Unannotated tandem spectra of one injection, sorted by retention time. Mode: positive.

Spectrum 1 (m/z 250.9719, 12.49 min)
{"msms": [[113.962,20],[115.959,100],[116.960,13],[117.959,10],[117.976,5],[120.966,5],[131.974,5],[133.969,47],[134.969,4],[136.066,4],[149.908,5],[150.982,4],[151.981,5],[151.998,8],[152.913,4],[152.945,4],[152.997,4],[158.975,5],[167.924,6],[168.966,4],[184.960,4],[186.928,6],[203.898,4],[204.953,6],[208.885,5],[208.908,4],[209.945,4],[246.111,5]]}

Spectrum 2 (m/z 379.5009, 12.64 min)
{"msms": [[113.964,15],[115.957,100],[133.967,46],[136.953,16],[151.002,15],[204.888,24],[206.968,14],[245.944,16],[247.932,22],[267.165,13],[267.951,23],[290.009,13],[297.066,12],[297.151,13],[311.940,22],[313.153,24],[313.212,14],[332.017,12],[332.408,13],[333.151,14],[333.950,15],[334.933,17],[335.159,19],[352.939,16],[355.195,18],[371.969,14],[373.968,21],[375.959,18]]}

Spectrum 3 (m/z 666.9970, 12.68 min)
{"msms": [[120.010,2],[153.053,2],[262.294,3],[264.873,2],[316.356,3],[355.010,2],[389.748,3],[393.986,4],[396.942,2],[404.783,3],[441.806,2],[455.983,4],[457.980,3],[460.231,2],[475.987,4],[477.992,4],[490.803,3],[492.928,3],[520.057,2],[540.001,12],[549.781,2],[558.016,3],[582.014,4],[602.014,6],[621.920,3],[622.026,100],[623.029,16],[624.016,3]]}

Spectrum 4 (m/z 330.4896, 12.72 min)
{"msms": [[89.065,11],[95.030,12],[134.967,12],[144.863,14],[155.971,11],[162.875,16],[165.119,11],[172.861,67],[173.860,15],[174.906,11],[188.873,11],[189.878,20],[190.870,100],[190.911,12],[200.866,38],[202.870,20],[204.879,15],[208.883,50],[218.868,34],[220.882,25],[222.872,11],[226.891,51],[236.878,25],[246.862,39],[247.861,27],[254.888,22],[264.872,37],[282.884,30]]}

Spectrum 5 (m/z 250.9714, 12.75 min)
{"msms": [[95.970,8],[97.971,8],[97.989,8],[108.993,10],[113.962,25],[114.966,17],[115.959,100],[116.962,8],[117.960,8],[133.969,57],[149.949,9],[151.980,9],[155.016,7],[156.889,8],[158.985,10],[162.090,10],[165.923,8],[167.911,8],[170.959,11],[179.926,9],[184.968,8],[185.894,8],[189.844,8],[190.867,9],[201.017,10],[208.879,9],[232.912,8],[243.881,8]]}

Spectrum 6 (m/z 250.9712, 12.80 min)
{"msms": [[105.978,8],[113.965,23],[115.959,100],[117.957,9],[118.993,10],[133.103,9],[133.969,53],[134.093,9],[134.980,11],[135.873,8],[156.046,9],[160.885,10],[166.998,8],[167.912,11],[168.927,13],[168.974,8],[172.857,10],[175.030,10],[176.907,8],[182.930,10],[184.959,9],[185.928,8],[186.865,9],[203.876,10],[205.124,8],[209.972,8],[216.860,9],[224.937,8]]}

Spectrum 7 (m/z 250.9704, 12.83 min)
{"msms": [[91.112,8],[113.965,21],[114.958,17],[115.959,100],[116.927,14],[116.956,11],[133.968,29],[135.969,10],[140.976,9],[141.882,10],[142.990,11],[156.988,9],[162.997,10],[163.884,8],[167.024,8],[170.956,9],[186.901,8],[187.886,8],[188.969,17],[192.115,8],[208.937,19],[224.925,8],[227.955,8],[228.931,9],[229.855,8],[235.160,8],[247.964,8],[248.882,8]]}

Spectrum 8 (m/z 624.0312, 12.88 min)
{"msms": [[331.952,2],[351.959,1],[393.969,3],[413.975,1],[415.970,1],[455.985,3],[475.991,3],[477.987,4],[540.004,10],[541.006,2],[558.015,4],[622.029,100],[624.031,2]]}

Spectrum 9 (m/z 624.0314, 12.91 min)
{"msms": [[331.953,1],[351.959,1],[393.968,3],[413.975,2],[415.969,2],[455.985,2],[475.992,2],[477.987,5],[540.005,10],[541.006,2],[558.014,4],[622.029,100],[624.031,2]]}

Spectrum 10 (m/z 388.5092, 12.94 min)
{"msms": [[109.064,13],[113.983,11],[115.959,100],[131.954,13],[133.970,23],[138.982,20],[152.984,12],[155.994,11],[158.970,12],[195.837,11],[209.989,13],[230.838,12],[233.969,12],[240.845,12],[244.987,13],[247.929,12],[257.143,12],[267.945,11],[269.940,18],[272.936,12],[295.977,11],[304.155,14],[306.886,12],[347.103,11],[351.949,11],[353.173,12],[355.954,11],[376.813,13]]}

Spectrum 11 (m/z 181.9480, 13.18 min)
{"msms": [[95.094,7],[95.972,5],[96.933,5],[97.872,5],[97.968,100],[100.932,14],[113.943,8],[113.964,12],[114.968,6],[115.060,7],[116.942,6],[116.976,9],[118.941,11],[128.941,7],[131.977,6],[136.953,6],[140.964,6],[141.960,7],[142.965,6],[143.898,6],[153.066,8],[159.971,5],[160.087,5],[163.937,7],[165.041,6],[168.068,7],[169.039,5],[174.867,6]]}

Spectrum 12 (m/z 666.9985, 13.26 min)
{"msms": [[176.065,3],[248.979,3],[267.068,3],[268.271,3],[313.992,3],[329.966,3],[331.959,3],[404.807,3],[415.969,4],[417.215,3],[455.052,4],[455.993,3],[463.101,3],[477.987,6],[479.277,3],[485.240,3],[518.418,3],[540.003,13],[550.760,3],[558.020,4],[562.033,4],[589.392,3],[602.025,4],[620.805,3],[622.026,100],[623.024,15],[624.065,4],[625.026,3]]}

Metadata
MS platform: maXis
Study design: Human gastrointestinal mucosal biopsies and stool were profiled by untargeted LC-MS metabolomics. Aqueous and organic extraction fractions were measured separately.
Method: aqueous extract, maXis
Run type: blank
Project: Human dataset
Keywords: Human, Gastrointestinal tract
Repository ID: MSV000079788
